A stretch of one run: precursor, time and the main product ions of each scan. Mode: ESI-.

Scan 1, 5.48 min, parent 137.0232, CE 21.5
93.0331; I=100
109.0280; I=13
137.0230; I=94

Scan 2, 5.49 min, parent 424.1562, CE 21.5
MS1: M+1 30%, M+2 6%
99.9243; I=71
100.9323; I=20
115.9193; I=48
116.9276; I=6
144.9223; I=47
361.1446; I=2
379.1582; I=100

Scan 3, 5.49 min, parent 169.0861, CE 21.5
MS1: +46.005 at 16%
71.0488; I=7
97.0643; I=8
125.0594; I=6
125.0958; I=100
141.0905; I=5
169.0862; I=39

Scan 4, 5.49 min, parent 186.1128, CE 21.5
73.0776; I=3
115.9191; I=3
125.0958; I=63
141.9038; I=6
142.0937; I=3
142.8974; I=4
158.8922; I=10
181.9007; I=3
186.1128; I=100

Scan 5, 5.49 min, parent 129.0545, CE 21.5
50.9679; I=34
85.0281; I=100
99.9243; I=99
101.0227; I=40
129.0544; I=43

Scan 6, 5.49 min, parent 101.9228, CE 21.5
99.9244; I=100
101.9227; I=46

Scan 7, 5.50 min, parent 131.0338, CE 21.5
85.0644; I=10
87.0438; I=29
99.9243; I=41
113.9249; I=100
131.0336; I=23

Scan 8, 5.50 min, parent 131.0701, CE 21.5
74.9668; I=5
85.0645; I=13
87.0439; I=30
88.9674; I=5
99.9246; I=50
113.9249; I=100
131.0702; I=23

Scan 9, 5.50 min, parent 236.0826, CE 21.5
87.9240; I=20
91.9300; I=25
103.9186; I=53
106.0716; I=19
124.0254; I=19
133.8501; I=18
145.9296; I=30
174.0093; I=36
176.0245; I=70
178.0399; I=100
236.0849; I=27

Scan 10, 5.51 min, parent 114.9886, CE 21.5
68.9943; I=13
97.9299; I=9
99.9243; I=100

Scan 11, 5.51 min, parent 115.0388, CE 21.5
68.9942; I=12
97.9301; I=7
99.9243; I=100

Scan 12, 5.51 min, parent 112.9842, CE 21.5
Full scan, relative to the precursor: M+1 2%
68.9943; I=100
69.9767; I=2
112.9842; I=10

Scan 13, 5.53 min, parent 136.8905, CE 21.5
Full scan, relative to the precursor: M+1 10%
93.0330; I=10
99.0707; I=1
101.0377; I=1
136.8905; I=100

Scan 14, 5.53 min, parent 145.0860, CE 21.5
83.0487; I=3
99.9243; I=7
100.9322; I=60
101.0594; I=3
101.9324; I=8
115.9194; I=100
116.9193; I=13
116.9273; I=5

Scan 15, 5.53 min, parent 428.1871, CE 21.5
99.9244; I=100
165.8773; I=7
266.7038; I=7
291.1317; I=7

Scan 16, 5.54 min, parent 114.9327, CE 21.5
68.9943; I=17
97.9301; I=10
99.9244; I=91
114.9328; I=100

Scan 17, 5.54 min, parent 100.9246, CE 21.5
83.9291; I=2
100.9246; I=100

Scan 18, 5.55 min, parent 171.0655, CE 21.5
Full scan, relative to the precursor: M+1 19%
71.0519; I=45
109.0650; I=8
123.8671; I=9
127.0750; I=100
171.0653; I=41

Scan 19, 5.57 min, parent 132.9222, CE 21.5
70.8782; I=3
100.9321; I=8
115.9193; I=100
116.9196; I=4
132.9222; I=18

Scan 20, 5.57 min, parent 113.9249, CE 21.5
54.0451; I=1
68.9943; I=37
69.9976; I=32
97.9298; I=11
113.9249; I=100

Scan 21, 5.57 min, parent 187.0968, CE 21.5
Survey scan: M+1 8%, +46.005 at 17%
56.0727; I=1
99.9243; I=2
113.9246; I=2
125.0959; I=46
126.0989; I=3
142.8972; I=3
143.1064; I=2
143.8979; I=3
158.8922; I=7
159.8930; I=9
167.9451; I=1
169.0857; I=2
187.0969; I=100

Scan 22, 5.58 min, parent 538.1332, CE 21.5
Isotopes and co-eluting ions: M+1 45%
84.0679; I=12
92.9883; I=11
99.9243; I=93
116.9275; I=13
158.9746; I=12
199.8506; I=97
200.8582; I=100
207.9258; I=12
258.8999; I=16
379.1587; I=50

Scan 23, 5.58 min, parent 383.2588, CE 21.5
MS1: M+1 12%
52.9923; I=4
271.7188; I=4
317.8937; I=4
383.2593; I=100

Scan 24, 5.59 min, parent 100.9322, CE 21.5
69.9345; I=3
69.9387; I=1
100.9321; I=100

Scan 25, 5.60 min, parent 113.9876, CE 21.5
55.9534; I=3
68.9942; I=100
69.9976; I=100
74.0824; I=3
97.9299; I=34
105.1336; I=3
113.9878; I=20

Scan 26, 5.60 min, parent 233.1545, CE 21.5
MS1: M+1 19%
83.0486; I=2
118.9558; I=1
159.0651; I=1
233.1543; I=100

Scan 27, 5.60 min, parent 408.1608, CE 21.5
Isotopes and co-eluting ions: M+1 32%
70.9858; I=78
99.9240; I=29
112.9841; I=19
115.9197; I=31
116.9276; I=27
125.1116; I=16
346.1616; I=55
351.0928; I=18
360.1400; I=20
362.1573; I=22
364.1719; I=100
375.3342; I=17
382.1820; I=91
408.1607; I=47

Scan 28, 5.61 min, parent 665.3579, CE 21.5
73.9302; I=4
91.0693; I=2
132.1002; I=2
158.9745; I=2
211.2142; I=2
343.3945; I=3
438.1467; I=3
614.8203; I=2
665.3578; I=100

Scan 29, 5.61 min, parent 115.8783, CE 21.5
99.9243; I=100
115.8820; I=5

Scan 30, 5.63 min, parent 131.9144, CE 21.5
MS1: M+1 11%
99.9243; I=9
100.9319; I=6
115.9193; I=100

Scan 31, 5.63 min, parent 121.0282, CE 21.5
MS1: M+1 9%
58.9584; I=2
87.9972; I=2
94.0286; I=5
121.0282; I=100

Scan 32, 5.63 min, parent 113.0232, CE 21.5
68.9942; I=100

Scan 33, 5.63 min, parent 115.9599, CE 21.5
70.0346; I=18
99.9243; I=100
115.9614; I=6

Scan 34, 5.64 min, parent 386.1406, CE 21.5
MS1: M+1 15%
73.0663; I=8
75.9344; I=8
78.0315; I=9
93.1202; I=8
99.9245; I=61
100.9326; I=12
115.9193; I=33
119.9899; I=10
144.9224; I=41
191.1434; I=9
341.1432; I=100

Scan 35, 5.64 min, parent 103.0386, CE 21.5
57.0330; I=68
69.9819; I=100
87.9520; I=10
88.1170; I=10
94.0386; I=10
99.9241; I=13
100.9246; I=98
103.0387; I=43

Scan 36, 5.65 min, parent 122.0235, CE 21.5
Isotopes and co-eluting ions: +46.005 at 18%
65.6378; I=6
70.4919; I=50
79.3947; I=7
93.8297; I=6
94.0284; I=31
106.1298; I=7
111.3560; I=7
122.0235; I=100

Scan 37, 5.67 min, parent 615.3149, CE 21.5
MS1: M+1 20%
68.9941; I=8
112.9842; I=100
114.1397; I=4
144.9220; I=7
158.9742; I=4
193.1742; I=5
285.2161; I=4
298.0798; I=4
315.2011; I=4
395.9239; I=4

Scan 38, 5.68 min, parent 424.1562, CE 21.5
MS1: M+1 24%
66.0337; I=17
90.9024; I=24
99.9245; I=82
115.9193; I=54
144.9223; I=46
379.1563; I=100

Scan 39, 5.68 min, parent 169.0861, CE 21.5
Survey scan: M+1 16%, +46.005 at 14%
71.0487; I=6
97.0640; I=7
125.0594; I=8
125.0958; I=100
169.0862; I=48

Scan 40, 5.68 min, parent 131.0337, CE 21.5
59.0123; I=5
85.0644; I=16
87.0437; I=33
99.9244; I=33
113.9249; I=100
128.9890; I=6
131.0337; I=17

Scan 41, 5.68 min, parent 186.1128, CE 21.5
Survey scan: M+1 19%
125.0959; I=61
127.8882; I=4
139.8879; I=4
141.9043; I=3
142.8971; I=6
158.8920; I=10
186.1127; I=100

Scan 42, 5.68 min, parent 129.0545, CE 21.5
54.0652; I=21
84.9834; I=34
85.0280; I=100
99.9243; I=70
129.0537; I=45

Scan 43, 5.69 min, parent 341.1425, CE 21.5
75.0073; I=3
90.9319; I=6
116.9275; I=10
146.9224; I=19
147.9202; I=3
148.9376; I=3
149.9362; I=12
180.8577; I=3
192.9283; I=11
193.9261; I=13
206.8739; I=10
207.8716; I=6
269.2849; I=4
341.1427; I=100

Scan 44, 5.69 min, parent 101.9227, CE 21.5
99.9243; I=100
101.9226; I=46

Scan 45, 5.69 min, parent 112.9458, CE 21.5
68.9942; I=100

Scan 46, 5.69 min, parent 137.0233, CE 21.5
93.0331; I=87
120.1011; I=15
124.8805; I=17
129.9013; I=16
137.0232; I=100

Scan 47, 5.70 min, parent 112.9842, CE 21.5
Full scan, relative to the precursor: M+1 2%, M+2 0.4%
68.9943; I=100
112.9842; I=9

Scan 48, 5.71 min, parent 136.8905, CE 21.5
93.0333; I=14
93.0442; I=2
136.8904; I=100

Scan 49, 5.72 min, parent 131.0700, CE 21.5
62.0655; I=5
85.0280; I=6
85.0643; I=10
87.0437; I=36
99.9244; I=46
104.8690; I=4
113.0229; I=5
113.9248; I=100
131.0700; I=25

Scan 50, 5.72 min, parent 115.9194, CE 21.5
99.9243; I=11
115.9193; I=100

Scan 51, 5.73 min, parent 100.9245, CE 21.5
99.9244; I=34
100.9022; I=1
100.9246; I=41
100.9321; I=100
100.9659; I=1

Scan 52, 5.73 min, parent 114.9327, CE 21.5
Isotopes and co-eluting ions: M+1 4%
68.9942; I=10
97.9300; I=10
99.9243; I=81
114.9328; I=100

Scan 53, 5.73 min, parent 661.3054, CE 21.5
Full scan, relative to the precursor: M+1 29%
100.9322; I=18
115.9192; I=38
158.9745; I=100
257.9968; I=5
373.0692; I=4
390.9861; I=5
449.7931; I=5
545.8519; I=5

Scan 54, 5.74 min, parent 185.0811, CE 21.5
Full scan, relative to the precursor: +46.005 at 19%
72.9819; I=6
97.0639; I=7
99.9241; I=11
123.0803; I=7
125.0958; I=20
127.8873; I=7
140.8987; I=25
141.0908; I=100
156.8940; I=51
185.0809; I=77

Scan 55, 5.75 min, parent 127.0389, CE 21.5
54.0418; I=38
69.0745; I=48
83.0488; I=100
127.0389; I=61

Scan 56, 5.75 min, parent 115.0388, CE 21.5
68.9942; I=11
97.9298; I=9
99.9243; I=100

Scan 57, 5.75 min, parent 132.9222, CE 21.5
70.8792; I=3
100.9321; I=8
115.9193; I=100
116.9196; I=5
132.9221; I=20

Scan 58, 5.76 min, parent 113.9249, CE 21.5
68.9942; I=29
69.9976; I=27
97.9297; I=10
113.9249; I=100

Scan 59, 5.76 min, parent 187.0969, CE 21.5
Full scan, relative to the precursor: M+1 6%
98.9379; I=2
113.9250; I=3
115.9196; I=2
116.9271; I=3
125.0958; I=49
126.0993; I=4
142.8973; I=4
143.8978; I=5
158.8918; I=7
159.8929; I=7
161.8153; I=2
169.0860; I=3
187.0969; I=100

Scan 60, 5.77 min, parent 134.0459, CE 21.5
70.0332; I=6
70.0374; I=19
101.9323; I=3
103.9481; I=2
107.0351; I=3
116.9195; I=100
117.9174; I=15
117.9243; I=3
134.0461; I=30

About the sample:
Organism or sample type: Solanum lycopersicum
Instrument: Thermo Q Exactive Plus Orbitrap
Sample: extract: isopropanol/chloroform/methanol lipid extraction; treatment: control (no waterlogging); material: roots; method: C30 reversed phase, negative mode; strain: Moneymaker; chromatography: Reversed phase; Thermo Accucore C30 (150 x 2.1mm,2.6um)
Title: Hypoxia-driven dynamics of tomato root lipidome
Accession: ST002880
